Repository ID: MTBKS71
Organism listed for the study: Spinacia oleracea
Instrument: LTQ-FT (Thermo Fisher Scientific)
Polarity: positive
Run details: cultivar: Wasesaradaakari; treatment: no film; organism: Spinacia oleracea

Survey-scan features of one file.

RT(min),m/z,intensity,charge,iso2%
51.26,691.069,2.0e4,-,-
51.26,614.292,2.0e4,-,-
51.26,789.800,1.7e4,-,-
51.26,394.902,1.4e4,-,-
51.26,921.422,1.3e4,-,-
51.26,425.281,1.3e4,-,-
51.26,502.601,1.2e4,-,-
51.26,842.471,8.8e3,-,-
51.26,607.262,8.1e3,-,-
51.26,716.569,7.6e3,-,-
51.29,394.879,7.4e3,-,-
51.29,425.253,7.2e3,-,-
51.32,655.278,1.5e4,1,-
51.32,394.892,1.2e4,-,-
51.34,841.468,1.7e4,-,-
51.34,732.564,1.6e4,1,-
51.34,350.118,1.3e4,-,-
51.37,691.078,1.1e4,-,-
51.37,552.866,9.0e3,-,-
51.40,1124.626,1.8e4,-,-
51.40,610.303,1.5e4,-,-
51.40,541.283,8.4e3,-,-
51.40,639.283,8.0e3,-,-
51.42,691.036,2.0e4,-,-
51.42,552.831,1.6e4,-,-
51.42,502.576,1.2e4,-,-
51.42,460.697,1.0e4,-,-
51.42,1217.577,1.0e4,-,-
51.42,368.561,8.8e3,-,-
51.45,610.302,1.4e4,-,-
51.45,502.587,1.3e4,-,-
51.45,1382.051,1.2e4,-,-
51.45,425.267,1.2e4,-,-
51.48,691.049,2.0e4,-,-
51.48,619.438,1.4e4,-,-
51.48,460.705,1.2e4,-,-
51.51,614.260,1.9e4,-,-
51.51,789.767,1.7e4,-,-
51.51,394.885,1.4e4,-,-
51.51,425.260,1.3e4,-,-
51.51,502.581,1.2e4,-,-
51.53,601.427,1.6e4,1,-
51.56,585.453,1.5e4,1,-
51.56,368.566,9.3e3,-,-
51.56,617.422,9.0e3,-,-
51.59,614.271,2.1e4,-,-
51.59,552.849,1.7e4,-,-
51.59,394.892,1.4e4,-,-
51.59,350.117,1.3e4,-,-
51.59,921.390,1.2e4,-,-
51.62,394.896,1.1e4,-,-
51.62,460.713,9.4e3,-,-
51.62,368.571,7.6e3,-,-
51.64,309.998,2.7e4,-,-
51.67,1105.671,2.1e4,-,-
51.67,552.843,1.3e4,-,-
51.70,691.071,1.7e4,-,-
51.70,614.282,1.7e4,-,-
51.70,552.859,1.6e4,-,-
51.70,789.791,1.4e4,-,-
51.70,502.602,1.2e4,-,-
51.70,921.417,1.1e4,-,-
51.70,1382.091,1.1e4,-,-
51.73,1123.623,2.3e4,-,-
51.73,540.948,2.1e4,-,-
51.73,394.904,1.2e4,-,-
51.73,460.719,9.8e3,-,-
51.73,541.282,9.7e3,-,-
51.78,311.995,1.2e4,-,-
51.78,1228.859,1.1e4,-,-
51.78,425.277,8.8e3,-,-
51.81,614.303,1.0e4,-,-
51.81,552.876,7.6e3,-,-
51.90,792.565,7.7e3,1,-
51.97,614.292,1.5e4,-,-
51.97,691.078,1.5e4,-,-
51.97,552.866,1.3e4,-,-
51.97,394.906,1.0e4,-,-
51.97,425.284,9.4e3,-,-
51.97,460.723,9.1e3,-,-
51.97,1229.862,8.3e3,-,-
52.00,1488.024,2.3e4,1,48
52.00,1382.108,8.0e3,-,-
52.03,1250.789,1.3e4,-,-
52.03,381.036,7.6e3,-,-
52.03,460.714,7.6e3,-,-
52.06,425.275,7.9e3,-,-
52.09,898.781,8.9e3,-,-
52.09,895.761,8.7e3,-,-
52.15,879.747,2.6e4,1,-
52.15,921.439,8.6e3,-,-
52.15,1251.292,7.6e3,-,-
52.22,614.315,1.2e4,-,-
52.22,1249.786,1.1e4,-,-
52.22,502.621,7.2e3,-,-
52.25,691.100,1.2e4,-,-
52.31,886.559,1.2e4,-,-
52.31,502.613,8.5e3,-,-
52.31,394.910,7.9e3,-,-
52.34,614.301,1.2e4,-,-
